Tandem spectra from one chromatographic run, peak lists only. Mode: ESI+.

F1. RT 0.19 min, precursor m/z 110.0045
76.9947  4
82.0084  81
86.9867  36
87.9885  13
96.9841  24
97.9828  6
100.0188  100
104.9992  84
105.9976  13
110.0033  54

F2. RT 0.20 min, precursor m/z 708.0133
214.9154  25
250.9382  12
362.8889  21
458.8568  19
492.8510  14
582.0164  12
602.0268  56
690.0095  16
705.9777  100
708.0109  31

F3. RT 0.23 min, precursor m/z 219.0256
104.1041  17
130.9982  20
155.0235  15
161.0262  26
167.0209  15
175.0402  15
177.0137  24
191.0364  21
209.0425  20
219.0257  100

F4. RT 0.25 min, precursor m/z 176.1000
113.0651  11
114.0498  4
159.0741  100
176.0984  23

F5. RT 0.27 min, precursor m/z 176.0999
88.0139  12
113.0684  21
130.0843  16
132.0612  15
138.0244  14
149.0232  11
155.0166  8
157.0094  9
159.0744  100
164.0395  10

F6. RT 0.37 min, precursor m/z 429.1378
231.0455  11
265.0171  7
273.0643  8
285.0684  7
302.8748  8
332.0661  7
335.0193  7
343.0795  7
353.0882  7
429.1393  100

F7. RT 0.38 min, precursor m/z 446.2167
86.0901  9
87.0940  8
129.0506  9
132.0981  100
142.0215  8
193.9119  8
226.0040  9
261.9593  9
263.0530  9
338.1177  10

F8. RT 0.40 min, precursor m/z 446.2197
86.0950  15
132.0992  100
133.1055  8
134.0424  7
182.9718  6
233.0701  7
262.1053  7
340.1287  6
349.0218  8
377.0266  7

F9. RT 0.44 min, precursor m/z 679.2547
337.1028  45
338.1031  23
365.1350  100
366.1386  30
389.8932  8
389.9377  8
439.9703  7
493.4064  8
518.0779  8
568.0307  9

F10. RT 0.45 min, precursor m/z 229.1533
105.0283  3
142.0815  7
149.0725  1
163.9375  2
170.0473  2
182.0109  2
182.9808  1
184.0576  2
207.0157  2
229.1534  100

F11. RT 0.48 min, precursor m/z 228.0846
110.0585  8
146.0383  9
149.0544  20
181.9413  11
184.0344  10
184.0603  13
186.9525  9
191.0442  11
192.0992  10
228.0855  100

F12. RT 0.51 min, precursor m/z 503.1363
163.0722  16
177.0187  10
180.0508  9
244.0516  8
261.0569  9
341.0878  29
347.0110  10
350.0266  9
354.9864  9
503.1371  100

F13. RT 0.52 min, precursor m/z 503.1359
177.0065  6
271.0396  7
289.0638  9
331.0528  4
340.0867  6
341.0828  16
341.2091  4
343.0989  4
417.0049  4
503.1380  100

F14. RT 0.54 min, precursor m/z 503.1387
251.0625  4
275.0670  6
307.1057  4
311.0364  5
325.0868  6
341.0865  35
375.9703  6
403.9923  10
485.1140  6
503.1394  100

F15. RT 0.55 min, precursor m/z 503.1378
99.0361  7
203.0478  7
247.0312  8
325.0732  11
340.0586  7
341.0841  19
342.0842  11
400.0974  7
456.1337  8
503.1394  100

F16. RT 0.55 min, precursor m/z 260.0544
105.0293  41
173.0049  56
191.0229  71
192.0368  62
203.0664  60
216.9796  57
223.0556  57
242.1279  54
251.0831  65
260.0559  100

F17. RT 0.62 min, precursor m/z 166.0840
120.0770  100
121.0804  11
166.0837  47

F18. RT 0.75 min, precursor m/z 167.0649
83.0425  5
84.9552  25
109.0658  6
117.0016  7
120.0772  10
143.9948  11
151.0727  7
162.0070  15
163.0189  8
167.0653  100

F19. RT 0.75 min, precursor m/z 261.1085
84.9548  7
127.0692  7
142.0396  7
162.9903  7
165.0436  8
181.1567  9
183.0395  10
243.1273  10
245.0338  9
261.1080  100

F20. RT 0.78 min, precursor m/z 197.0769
105.0341  9
133.0261  5
135.1022  8
137.0574  13
139.0037  4
154.9447  7
156.9639  6
165.0551  23
181.0841  7
197.0777  100

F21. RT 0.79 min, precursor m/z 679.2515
170.0815  6
337.1059  40
338.1024  18
349.0624  6
365.1355  100
366.1382  22
367.1420  8
402.4705  5
496.9363  4
533.0036  6

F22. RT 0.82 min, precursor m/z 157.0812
84.0400  8
100.1092  6
106.9885  12
116.9751  6
133.9798  14
139.0126  7
141.0509  6
142.9809  11
154.0353  7
157.0808  100

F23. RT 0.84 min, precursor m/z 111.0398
77.9917  7
84.0138  10
97.0236  8
111.0396  100

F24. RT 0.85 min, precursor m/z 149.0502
87.0380  17
105.0303  100
105.9589  28
127.0965  28

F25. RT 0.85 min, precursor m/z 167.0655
84.9538  14
107.0837  6
120.0682  7
139.0370  10
140.1001  7
141.0504  8
143.0115  11
162.0111  17
167.0657  100

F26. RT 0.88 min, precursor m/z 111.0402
86.9985  21
99.0038  6
103.0202  8
108.0354  7
109.0665  5
111.0399  100

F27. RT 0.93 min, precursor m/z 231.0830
89.9311  25
105.0307  28
115.0356  40
125.0828  23
128.9481  28
160.9936  33
187.9346  22
188.1314  44
197.0074  18
231.0802  100

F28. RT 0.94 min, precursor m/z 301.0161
151.0361  7
169.0594  8
185.0806  17
185.9967  7
186.0839  35
221.0575  100
222.0638  48
223.0548  24
253.0343  8
265.1154  10

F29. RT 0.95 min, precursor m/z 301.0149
111.1166  4
185.0808  6
186.0902  27
204.0307  8
221.0577  100
222.0632  8
223.0566  32
301.0179  7

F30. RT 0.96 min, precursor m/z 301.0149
185.0802  10
186.0840  8
221.0577  100
222.0599  18
223.0539  22
301.0190  11

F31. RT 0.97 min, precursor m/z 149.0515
84.9553  12
98.9723  10
105.0291  100
107.0433  10
130.9955  14

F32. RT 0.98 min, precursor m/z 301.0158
185.0798  8
186.0889  20
187.0920  4
221.0572  100
222.0603  16
223.0557  13
301.0136  17

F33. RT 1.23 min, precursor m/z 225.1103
105.0304  9
107.0321  9
153.0634  7
168.9716  8
171.1201  9
181.9529  11
185.9839  15
189.1134  9
211.9674  10
225.1103  100

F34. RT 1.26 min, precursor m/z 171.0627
105.0442  6
111.0407  6
111.0790  5
113.9583  6
127.0355  11
128.9476  5
130.9672  4
139.0368  100
143.9980  5
171.0633  39

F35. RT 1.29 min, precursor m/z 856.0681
121.0266  10
233.0764  31
235.0555  100
236.0591  20
436.5173  12
614.9936  11
622.0259  9
644.0101  28
705.8636  9
712.9728  10

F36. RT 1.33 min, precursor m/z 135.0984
89.0547  100
107.0706  10
117.0876  19
135.0992  96

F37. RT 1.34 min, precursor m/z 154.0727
105.0340  11
114.0385  12
127.0478  7
134.0223  3
134.9955  2
140.0400  3
140.0584  7
144.0168  3
150.9899  3
154.0726  100

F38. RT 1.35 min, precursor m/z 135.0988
89.0546  100
91.0717  5
107.0667  6
114.0406  8
117.0925  9
118.9321  5
125.0477  7
135.0979  90

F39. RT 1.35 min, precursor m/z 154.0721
91.0182  4
96.0280  4
105.0352  13
109.0964  3
114.0406  16
127.0459  4
132.0564  3
140.0557  7
141.0656  7
154.0718  100

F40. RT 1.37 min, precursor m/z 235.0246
170.9639  7
189.0029  7
189.0228  15
191.0192  12
191.2009  7
201.0398  8
204.0066  11
207.0312  100
208.0334  7
211.0576  9

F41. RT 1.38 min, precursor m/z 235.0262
100.9630  7
118.9716  7
163.0009  18
163.9718  9
170.0432  7
181.0157  14
189.0164  14
204.0106  8
205.0110  9
207.0299  100

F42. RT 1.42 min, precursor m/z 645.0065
149.0423  29
289.9630  40
290.0975  42
311.0577  43
397.6818  30
435.0681  27
481.0714  42
525.9083  34
566.0837  34
645.0080  100

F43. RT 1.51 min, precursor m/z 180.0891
83.0497  11
125.0889  15
139.9546  8
143.1028  13
144.0643  10
155.0361  8
162.0743  11
171.0828  100
172.0936  14
180.0882  93

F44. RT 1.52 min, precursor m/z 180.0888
111.9636  4
118.0429  5
141.0193  5
143.1056  9
144.0579  6
151.0810  5
162.0804  9
171.0827  100
180.0887  88

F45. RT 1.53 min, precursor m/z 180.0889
85.0585  4
143.1075  5
162.0774  6
171.0833  100
180.0899  89

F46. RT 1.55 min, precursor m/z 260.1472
95.0813  9
97.1025  7
125.0925  16
143.1044  68
144.1050  16
149.0644  6
171.0861  21
180.0895  100
235.0741  12
243.0273  14

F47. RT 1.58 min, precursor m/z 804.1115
183.0973  100
184.1019  15
643.9961  11

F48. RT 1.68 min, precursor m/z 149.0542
105.0310  14
132.0000  6
149.0572  100

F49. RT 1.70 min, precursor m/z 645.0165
336.1251  37
337.1040  81
353.9445  39
388.8006  44
483.4353  43
502.4106  41
507.1443  66
531.4565  36
641.9985  43
645.0110  100

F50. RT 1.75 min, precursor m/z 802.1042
181.0807  100
182.0877  17
183.0961  24
405.0143  5
467.9737  4
533.4407  5
644.0172  14
666.4312  4
732.6795  5

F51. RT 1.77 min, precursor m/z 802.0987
181.0810  100
182.0879  16
183.0710  5
183.0979  23
480.4159  4
613.4264  4
644.0172  9

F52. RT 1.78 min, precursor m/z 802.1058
181.0808  100
182.1072  7
183.0995  20
249.1559  6
334.9224  6
442.7829  9
566.5790  6
591.5472  5
593.9843  6
644.0142  23

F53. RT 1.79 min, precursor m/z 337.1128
150.9399  5
181.0817  100
183.0950  6
248.0889  5
256.0853  10
268.0608  6
276.8713  6

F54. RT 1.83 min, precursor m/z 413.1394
141.0748  5
149.0578  18
211.0949  5
251.0951  5
256.9718  6
268.0508  5
274.9689  6
302.0867  8
363.9102  5
413.1431  100

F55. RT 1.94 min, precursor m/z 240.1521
89.0544  100
105.0281  6
133.0389  5
133.0816  85
134.0722  5
151.0920  10
155.0687  5
163.0757  8
177.1097  18
195.1220  11

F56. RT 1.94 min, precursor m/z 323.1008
115.0479  6
180.9554  7
231.0440  7
233.0611  8
251.0819  6
277.1000  100
278.0921  7
295.1045  17
302.8977  7
321.2134  8

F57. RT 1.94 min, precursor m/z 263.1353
261.1304  100
263.1360  26

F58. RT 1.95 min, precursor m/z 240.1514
89.0544  100
107.0651  6
133.0825  69
134.0888  9
151.0944  6
177.1090  16
195.1201  11
240.1503  7

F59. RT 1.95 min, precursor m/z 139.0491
83.0375  12
113.0296  14
113.9588  12
117.0332  11
125.0371  6
126.0385  59
127.0084  11
135.0452  31
139.0476  100

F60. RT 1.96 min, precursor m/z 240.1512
89.0544  96
128.9790  5
133.0827  100
135.0902  10
151.0951  12
163.0717  6
177.1109  29
178.1278  5
195.1228  8
240.1521  8

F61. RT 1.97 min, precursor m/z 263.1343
105.0293  6
261.1290  100
263.1330  18

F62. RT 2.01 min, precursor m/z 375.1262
137.0580  4
149.0516  11
205.0008  7
213.1633  4
216.0508  4
280.1906  4
285.0800  6
313.1268  5
329.1055  7
375.1251  100

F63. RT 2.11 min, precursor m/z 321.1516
192.0346  3
197.0146  5
206.9930  3
220.0365  4
222.0894  3
302.1507  4
303.1411  59
304.1464  8
305.1478  7
321.1505  100

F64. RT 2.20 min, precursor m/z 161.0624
97.0700  1
113.0332  1
126.0396  10
135.0428  2
139.0488  13
143.0672  1
145.0144  2
148.0524  6
158.9662  1
161.0619  100

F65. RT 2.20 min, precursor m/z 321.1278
163.0613  5
171.1046  5
181.0173  4
220.0823  5
232.0713  5
261.1298  10
277.0979  7
303.1339  10
319.1351  100
321.1277  80

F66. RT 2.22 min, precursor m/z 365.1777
167.0663  2
181.0499  2
185.0809  1
205.0443  1
243.0945  2
321.1218  7
322.1185  2
347.1657  19
363.1658  2
365.1784  100

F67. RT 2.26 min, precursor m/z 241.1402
125.0552  11
127.0680  7
127.0975  6
130.9679  7
165.0909  12
177.1358  6
181.1629  8
200.9808  7
210.0335  9
241.1401  100

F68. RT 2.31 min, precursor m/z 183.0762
97.9623  1
128.0563  1
135.0469  1
139.0503  4
141.9530  2
159.9629  1
161.0630  19
174.0652  1
177.9817  2
183.0761  100

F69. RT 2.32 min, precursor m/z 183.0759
90.9430  2
136.0709  2
139.0486  4
141.9553  5
142.0676  2
159.2054  2
159.9660  12
161.0632  17
177.9805  3
183.0755  100

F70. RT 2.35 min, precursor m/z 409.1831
141.0845  3
182.0537  3
239.0205  3
284.9993  3
341.1110  4
389.1566  4
391.1903  11
392.1964  4
407.1796  7
409.1885  100

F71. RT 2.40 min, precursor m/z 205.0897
126.0412  1
139.0509  2
141.0899  2
145.0139  2
161.0619  8
161.0964  2
183.0770  15
187.0957  3
189.0436  2
205.0896  100

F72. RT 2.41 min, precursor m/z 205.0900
125.0894  5
141.0881  7
149.0923  8
159.1180  4
169.0871  5
171.0457  5
183.0748  13
187.0969  21
188.0992  4
205.0890  100

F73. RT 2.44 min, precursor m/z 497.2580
251.0808  8
271.0307  7
277.0862  11
437.2413  9
453.1989  91
454.2041  16
479.2486  9
480.2553  10
495.1630  8
497.2599  100

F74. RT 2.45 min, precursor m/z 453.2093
135.0397  2
163.0747  2
227.1023  2
241.0453  1
281.1372  3
283.1552  2
331.0451  1
347.1466  2
451.2154  12
453.2090  100

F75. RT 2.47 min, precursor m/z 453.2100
393.2094  7
451.2155  100
453.2063  79

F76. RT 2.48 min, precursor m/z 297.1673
163.0367  4
170.0451  4
185.0802  4
221.7719  4
239.0642  3
263.0824  4
281.1805  6
287.0677  4
295.1542  7
297.1663  100

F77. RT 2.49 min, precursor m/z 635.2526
323.1406  13
337.0985  21
338.1032  8
348.0679  7
365.1347  8
366.1451  8
391.1245  8
411.1941  8
473.1924  11
635.2520  100

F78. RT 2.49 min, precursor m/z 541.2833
181.0459  10
281.1331  10
283.1507  17
295.0969  6
337.1055  10
352.0880  6
497.2313  19
523.2691  11
539.1780  13
541.2833  100

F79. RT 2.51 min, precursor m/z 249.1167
157.0833  2
161.0635  4
183.0763  3
205.0872  3
207.0533  4
213.1128  2
227.1046  10
231.1173  2
233.0657  2
249.1166  100

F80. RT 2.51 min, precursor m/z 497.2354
137.0576  2
141.0361  2
181.0503  3
271.1037  2
281.1379  2
283.1534  1
287.1640  1
337.1035  2
495.2397  14
497.2350  100

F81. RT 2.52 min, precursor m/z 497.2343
151.0372  11
185.0773  6
239.1265  6
267.1607  5
281.1377  6
295.0822  5
437.2408  9
494.1991  5
495.2405  100
497.2340  77

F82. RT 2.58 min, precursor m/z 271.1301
131.9690  3
195.1053  3
205.0887  4
217.0729  3
227.0919  8
235.1367  7
249.1159  14
251.0766  5
269.1703  6
271.1287  100

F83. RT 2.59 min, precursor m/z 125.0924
81.0682  8
83.0813  11
97.0987  15
107.0809  21
115.9568  7
120.0369  9
125.0940  100

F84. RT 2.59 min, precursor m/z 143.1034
83.0783  12
97.0233  7
97.0961  51
101.0920  6
107.0821  24
125.0941  100
126.0966  7
130.0595  8
131.9686  6
143.1069  14

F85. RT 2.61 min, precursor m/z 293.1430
166.0850  4
189.0386  3
196.0823  3
218.0958  3
233.0672  3
249.1163  5
251.0808  6
271.1293  13
277.0970  5
293.1428  100

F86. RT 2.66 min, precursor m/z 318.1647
149.0589  16
150.0577  10
181.0463  8
270.1999  8
271.2084  6
273.1165  6
301.1066  6
316.1576  9
316.2176  9
318.1633  100

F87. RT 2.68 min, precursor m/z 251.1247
101.0250  5
117.0868  7
129.0681  4
156.0574  4
203.0999  5
206.0833  5
225.0396  4
235.1046  6
249.0309  6
251.1242  100

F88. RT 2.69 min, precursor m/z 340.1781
87.0407  2
163.0711  5
167.0827  2
240.0809  2
250.1607  2
267.1586  2
337.6817  2
338.1084  12
338.1666  4
340.1779  100

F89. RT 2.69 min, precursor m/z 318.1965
89.0545  100
102.0652  12
124.0799  19
133.0823  78
155.0965  21
177.1098  25
240.0840  56
267.0880  14
270.2056  25
297.0956  65

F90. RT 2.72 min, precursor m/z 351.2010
89.0546  100
133.0808  71
144.0747  61
166.0875  75
177.1081  35
188.1015  43
265.1631  17
310.0880  60
311.0818  17
349.1668  29

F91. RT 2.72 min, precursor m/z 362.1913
89.0551  3
131.0549  1
163.0729  2
289.2174  1
325.1292  1
330.0711  1
345.1405  1
359.6881  1
360.1831  4
362.1916  100

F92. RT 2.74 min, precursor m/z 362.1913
89.0542  5
116.1075  3
131.0457  3
167.0617  3
180.0793  3
181.0513  5
309.1574  4
359.6786  5
360.1240  3
362.1915  100

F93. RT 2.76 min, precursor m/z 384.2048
135.1123  2
155.0986  2
167.0712  2
223.1288  4
230.1206  2
243.0699  2
365.2015  3
381.6970  5
382.1935  6
384.2045  100

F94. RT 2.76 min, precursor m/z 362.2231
80.0477  26
89.0534  100
102.0651  55
124.0773  31
133.0836  51
146.0865  27
155.0954  55
177.1089  56
221.1349  19
345.1393  17

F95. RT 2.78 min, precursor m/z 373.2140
109.0987  20
133.0834  38
135.1127  19
137.0926  14
175.1490  16
177.1150  15
188.1008  16
193.1599  50
211.1673  100
212.1731  15

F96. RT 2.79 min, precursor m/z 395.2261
89.0543  53
133.0839  37
144.0735  100
166.0887  32
177.1106  36
188.1031  45
210.1147  56
211.0937  31
254.1401  16
393.1870  63

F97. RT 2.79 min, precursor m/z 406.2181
89.0561  2
133.0854  2
144.0731  2
189.1117  2
233.0730  2
272.1456  2
395.2307  2
403.7115  4
404.1731  2
406.2177  100

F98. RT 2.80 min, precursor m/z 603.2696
227.0579  6
245.0682  13
263.0807  13
415.1641  100
416.1685  23

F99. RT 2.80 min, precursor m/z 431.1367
232.0677  14
243.0257  15
261.0423  100
279.0521  30
413.1242  19
428.2336  47
428.7326  96
429.1522  37
429.2352  28
431.1378  87

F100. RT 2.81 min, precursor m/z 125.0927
81.0630  15
83.0832  14
84.9498  7
97.0986  6
107.0796  8
115.0013  8
125.0920  100

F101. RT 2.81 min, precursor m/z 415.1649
89.0563  17
133.0834  31
144.0724  33
177.1067  9
221.1361  14
227.0584  24
245.0703  46
263.0798  94
413.2116  14
415.1662  100

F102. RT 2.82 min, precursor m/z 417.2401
89.0548  50
133.0825  48
144.0739  42
166.0857  100
177.1082  22
188.1023  45
227.0594  25
245.0714  55
263.0771  60
415.1687  61

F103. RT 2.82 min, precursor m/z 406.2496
80.0511  20
89.0533  62
102.0632  39
124.0757  30
133.0834  100
142.0877  23
155.0941  63
177.1093  23
209.0715  20
330.1083  15

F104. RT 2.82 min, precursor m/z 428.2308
144.0707  5
232.0714  6
261.0442  9
279.0471  5
412.1229  6
417.7379  6
425.2208  6
425.7221  6
426.2288  6
428.2307  100

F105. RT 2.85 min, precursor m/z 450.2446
89.0548  4
181.0967  4
283.0869  3
370.0206  3
433.2102  3
447.2348  8
447.7378  7
448.2272  3
448.7415  3
450.2431  100

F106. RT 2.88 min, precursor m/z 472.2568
89.0537  21
124.0780  25
133.0845  34
146.0958  8
155.0959  14
177.1103  45
199.1201  7
469.2575  11
469.7463  8
472.2569  100

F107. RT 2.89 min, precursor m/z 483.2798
89.0551  79
133.0829  59
144.0743  65
166.0866  100
177.1119  43
188.1002  50
199.1237  21
221.1363  29
480.2549  20
481.2550  38

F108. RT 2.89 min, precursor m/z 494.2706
89.0530  3
133.0798  3
151.0363  7
169.0469  4
188.1007  6
483.2737  4
491.2563  10
491.7603  6
492.2590  5
494.2706  100

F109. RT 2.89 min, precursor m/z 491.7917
133.0574  35
133.0827  100
166.0866  38
177.1127  63
210.1143  43
232.1348  28
233.0779  34
281.1390  27
283.1491  52
489.2146  39

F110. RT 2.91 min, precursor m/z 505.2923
89.0552  100
133.0835  49
144.0712  48
166.0857  33
177.1116  62
188.1071  26
210.1167  48
232.1307  40
233.0760  51
505.2929  25

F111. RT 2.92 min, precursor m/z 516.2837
89.0556  7
133.0848  9
144.0719  9
233.0784  10
307.1480  13
505.2912  5
513.2740  10
513.7753  9
514.2812  10
516.2823  100

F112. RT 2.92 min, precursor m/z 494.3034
89.0548  33
102.0638  34
133.0834  59
177.1106  74
233.0782  36
281.1320  59
283.1525  30
285.0659  57
301.0950  81
303.0308  100

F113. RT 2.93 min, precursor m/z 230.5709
105.0291  100
149.0569  22
150.0627  9
160.9887  14
163.0249  23
179.0002  25
197.0102  33
207.0524  14
215.0206  36
225.0639  18

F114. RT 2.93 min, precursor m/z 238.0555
105.0293  100
106.0330  10
149.0564  57
163.0673  6
182.9733  8
196.9533  7
200.9868  11
204.9641  6
212.9843  14
220.9928  7

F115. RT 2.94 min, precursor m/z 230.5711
105.0297  100
149.0581  13
160.9879  10
163.0256  12
179.0000  17
181.0360  9
197.0103  32
207.0533  22
215.0221  35
225.0611  19

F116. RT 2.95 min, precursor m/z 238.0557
105.0288  100
149.0551  54
150.0600  22
163.0722  14
179.1029  11
182.9676  17
196.9549  13
212.9852  36
221.1201  20
230.9923  15

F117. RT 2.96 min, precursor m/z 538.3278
89.0543  47
133.0836  60
177.1122  72
178.0994  20
199.1244  29
221.1333  35
230.0696  100
243.1511  18
325.1610  35
535.2895  22

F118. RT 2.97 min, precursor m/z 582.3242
133.0810  3
181.0484  3
188.1023  3
232.1267  3
337.1041  5
571.3243  3
571.8367  3
579.3153  10
580.3351  3
582.3216  100

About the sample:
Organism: Homo sapiens
Mass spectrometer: maXis
Clinical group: healthy
Material: skin
Title: DrugMetabolism
Tags: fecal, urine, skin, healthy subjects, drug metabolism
